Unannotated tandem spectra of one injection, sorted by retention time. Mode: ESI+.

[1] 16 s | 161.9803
Peak	M/Z	rel. int.
1	102.0550	3
2	133.0346	4
3	138.9641	6
4	144.0769	2
5	156.9749	100
6	157.9756	5
7	161.9800	2

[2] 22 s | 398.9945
Peak	M/Z	rel. int.
1	62.0702	4
2	73.9441	4
3	109.0753	4
4	180.9749	18
5	198.9855	100
6	216.9965	15
7	240.9965	51
8	250.8091	4
9	259.0068	19
10	301.0169	25

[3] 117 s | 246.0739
Peak	M/Z	rel. int.
1	57.0383	3
2	86.0966	100
3	228.1606	10
4	246.0748	31

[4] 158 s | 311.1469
Peak	M/Z	rel. int.
1	84.0810	17
2	107.0498	10
3	123.0432	14
4	162.1128	20
5	192.9860	8
6	201.0552	11
7	293.1400	8
8	311.1465	100

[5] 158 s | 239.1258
Peak	M/Z	rel. int.
1	55.0548	7
2	177.0544	10
3	180.1019	8
4	211.0724	7
5	220.1334	44
6	221.1151	15
7	221.1363	12
8	239.1251	100

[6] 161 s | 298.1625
Peak	M/Z	rel. int.
1	123.0440	7
2	128.0708	8
3	143.0700	4
4	144.0992	5
5	211.0753	7
6	212.1641	5
7	239.0584	11
8	253.0860	9
9	257.0805	8
10	264.1602	5
11	281.0775	6
12	298.1630	100

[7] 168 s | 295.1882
Peak	M/Z	rel. int.
1	70.0654	2
2	180.2088	2
3	194.1551	3
4	237.1100	3
5	277.0873	5
6	278.1745	7
7	295.1884	100

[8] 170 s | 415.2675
Peak	M/Z	rel. int.
1	59.7790	4
2	75.4087	4
3	82.4735	5
4	86.0964	11
5	93.8008	5
6	120.2229	5
7	123.7850	5
8	129.6889	5
9	348.9359	6
10	415.2681	100

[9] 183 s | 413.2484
Peak	M/Z	rel. int.
1	97.0686	7
2	100.0050	6
3	167.0301	10
4	413.2515	100

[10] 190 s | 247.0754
Peak	M/Z	rel. int.
1	95.0850	4
2	120.0807	7
3	124.0868	11
4	134.0969	8
5	201.1269	8
6	229.1224	6
7	247.0755	100

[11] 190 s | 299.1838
Peak	M/Z	rel. int.
1	67.0546	3
2	85.0649	2
3	131.0490	3
4	159.0437	2
5	197.0963	2
6	207.0800	5
7	210.0676	3
8	211.0751	9
9	225.0912	24
10	226.0951	3
11	235.0755	5
12	253.0863	100
13	254.0902	15
14	257.0810	32
15	258.0851	4
16	271.0967	7
17	281.0813	15
18	299.1828	14

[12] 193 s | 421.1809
Peak	M/Z	rel. int.
1	125.0959	2
2	189.1122	4
3	233.0762	100
4	234.0795	5
5	249.0914	2
6	251.0867	6
7	355.1707	2
8	383.1647	22
9	384.1672	3
10	401.1753	13
11	421.1758	3

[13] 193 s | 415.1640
Peak	M/Z	rel. int.
1	227.0591	26
2	245.0699	100
3	246.0733	5
4	263.0805	56
5	264.0840	3
6	415.1639	28

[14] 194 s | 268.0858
Peak	M/Z	rel. int.
1	107.0493	16
2	108.0524	4
3	123.0441	3
4	145.0650	3
5	147.0442	4
6	147.1176	2
7	171.0333	4
8	189.0434	7
9	209.0488	5
10	209.0782	3
11	221.0963	7
12	225.0917	3
13	227.0594	40
14	228.0632	3
15	245.0699	100
16	246.0732	4
17	249.0917	5
18	250.0954	2
19	263.0805	48
20	264.0839	2

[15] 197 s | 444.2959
Peak	M/Z	rel. int.
1	71.9524	7
2	118.0862	100
3	228.1600	23
4	253.0854	7
5	444.2953	26

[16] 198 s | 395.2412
Peak	M/Z	rel. int.
1	59.9213	5
2	89.0599	14
3	106.1117	5
4	306.0002	7
5	345.2322	6
6	354.6689	6
7	395.2417	100

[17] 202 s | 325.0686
Peak	M/Z	rel. int.
1	55.0546	5
2	67.0547	5
3	81.0336	4
4	81.0702	8
5	91.0542	7
6	93.0700	8
7	95.0858	7
8	97.0654	5
9	97.1015	7
10	107.0496	7
11	107.0853	7
12	109.0647	7
13	111.0808	5
14	130.8410	4
15	161.0968	4
16	224.1646	5
17	249.0434	6
18	263.1614	8
19	289.1783	11
20	294.9678	5
21	306.2070	10
22	307.1515	10
23	307.1879	5
24	325.0707	100

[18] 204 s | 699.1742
Peak	M/Z	rel. int.
1	114.1458	2
2	249.0428	10
3	267.0552	5
4	299.0951	3
5	307.0632	3
6	317.1061	4
7	325.0746	28
8	326.0786	3
9	343.0856	43
10	344.0898	4
11	361.1746	3
12	369.0648	86
13	370.0685	7
14	387.0757	100
15	388.0804	10
16	410.0900	3

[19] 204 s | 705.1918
Peak	M/Z	rel. int.
1	55.0175	3
2	111.0752	4
3	151.8136	4
4	168.8274	4
5	267.1018	5
6	295.0970	5
7	331.0914	12
8	375.0820	100
9	376.0843	14
10	541.6068	5

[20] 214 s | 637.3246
Peak	M/Z	rel. int.
1	101.1141	6
2	118.9710	7
3	305.1503	15
4	343.1655	26
5	344.1727	100
6	345.1764	11
7	467.0722	9

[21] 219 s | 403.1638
Peak	M/Z	rel. int.
1	68.9665	5
2	86.0965	11
3	102.8826	5
4	123.0417	10
5	367.2090	11
6	367.2945	15
7	403.1627	100

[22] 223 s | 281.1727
Peak	M/Z	rel. int.
1	85.9384	6
2	179.1051	7
3	241.0751	17
4	259.0857	31
5	263.0701	46
6	263.1651	6
7	277.0963	17
8	281.1728	100

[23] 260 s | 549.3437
Peak	M/Z	rel. int.
1	59.0026	2
2	123.0416	4
3	170.2102	3
4	227.1546	4
5	236.7332	2
6	285.1610	3
7	299.1757	40
8	300.1836	100
9	301.1859	7
10	424.2583	7
11	425.2688	10
12	507.8463	3
13	549.3418	21

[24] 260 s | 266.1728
Peak	M/Z	rel. int.
1	57.0340	6
2	57.9423	5
3	73.0723	5
4	96.8585	5
5	102.1279	5
6	107.0861	5
7	202.9992	7
8	209.0778	9
9	266.1729	100

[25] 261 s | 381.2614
Peak	M/Z	rel. int.
1	58.9940	4
2	79.1006	5
3	106.8702	5
4	123.0419	8
5	209.0783	7
6	283.9470	6
7	381.2650	100

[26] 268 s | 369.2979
Peak	M/Z	rel. int.
1	60.9179	5
2	123.0420	8
3	129.1540	5
4	181.0838	7
5	209.0787	12
6	369.2988	100

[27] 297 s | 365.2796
Peak	M/Z	rel. int.
1	123.9994	18
2	126.0529	100
3	240.2318	51
4	262.2142	56
5	307.2722	85

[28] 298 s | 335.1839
Peak	M/Z	rel. int.
1	60.9376	6
2	191.0729	7
3	335.1837	100

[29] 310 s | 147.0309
Peak	M/Z	rel. int.
1	97.0077	3
2	119.0492	3
3	119.0857	3
4	122.0193	6
5	123.9644	11
6	124.0150	100
7	142.0257	14
8	147.0310	4

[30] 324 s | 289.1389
Peak	M/Z	rel. int.
1	72.0701	6
2	90.9767	85
3	220.9359	13
4	239.8457	6
5	247.1716	10
6	289.1388	100

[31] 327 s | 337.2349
Peak	M/Z	rel. int.
1	64.9778	6
2	83.8816	5
3	266.0890	5
4	337.2350	100

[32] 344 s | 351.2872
Peak	M/Z	rel. int.
1	54.9947	2
2	56.0218	3
3	112.1510	3
4	123.0418	8
5	129.9717	3
6	154.1308	3
7	216.1350	3
8	293.1350	6
9	351.2876	100

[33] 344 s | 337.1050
Peak	M/Z	rel. int.
1	51.0237	3
2	64.9777	4
3	130.1326	3
4	176.0961	4
5	223.0948	5
6	249.1481	4
7	279.1180	5
8	315.1490	5
9	337.1049	100

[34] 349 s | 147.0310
Peak	M/Z	rel. int.
1	64.9277	4
2	97.0077	4
3	119.0858	3
4	122.0191	5
5	123.9645	20
6	124.0151	100
7	142.0257	12
8	147.0311	4

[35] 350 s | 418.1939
Peak	M/Z	rel. int.
1	56.9653	21
2	94.1176	7
3	94.1256	7
4	116.9661	7
5	170.9641	17
6	188.9740	13
7	212.1514	9
8	263.7485	8
9	295.1951	24
10	299.1893	32
11	313.2056	8
12	317.2018	13
13	359.1560	16
14	377.1672	83
15	395.1775	100
16	396.1819	10

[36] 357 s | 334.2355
Peak	M/Z	rel. int.
1	53.1299	5
2	53.4194	5
3	76.2169	6
4	109.1658	5
5	122.5041	6
6	126.1100	6
7	143.4031	6
8	168.4666	6
9	240.5986	6
10	334.2352	100

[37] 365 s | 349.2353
Peak	M/Z	rel. int.
1	91.8698	6
2	116.1351	6
3	206.1509	5
4	215.2095	6
5	331.2654	7
6	333.1944	7
7	349.2348	100

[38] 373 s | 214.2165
Peak	M/Z	rel. int.
1	54.0676	6
2	55.9965	6
3	57.0702	6
4	84.9602	15
5	149.9407	10
6	158.9283	9
7	176.9385	17
8	214.2164	100

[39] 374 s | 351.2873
Peak	M/Z	rel. int.
1	123.0416	15
2	138.0498	7
3	179.0686	6
4	237.1100	9
5	270.8062	6
6	293.1365	17
7	307.1340	5
8	351.2875	100

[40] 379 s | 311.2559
Peak	M/Z	rel. int.
1	82.9284	5
2	123.0418	35
3	125.0204	8
4	137.0570	7
5	179.0684	12
6	181.0838	12
7	193.0841	6
8	237.1094	26
9	253.1416	8
10	311.2561	100

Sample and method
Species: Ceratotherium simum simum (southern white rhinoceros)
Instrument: Q Exactive
Preparation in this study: Feces extracted with methanol-water (1:1); C18 reverse-phase UHPLC; Thermo Q Exactive, positive ESI, data-dependent LC-MS/MS.
Sample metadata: setting: zoo; latitude and longitude as deposited: 32.88 N, 117.23 W; material: feces; sex: female; extract: methanol-water (1:1); health: healthy; method: C18 reverse phase, positive ESI, Q Exactive
Data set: SD Zoo - Rhino fecal samples 2019
Repository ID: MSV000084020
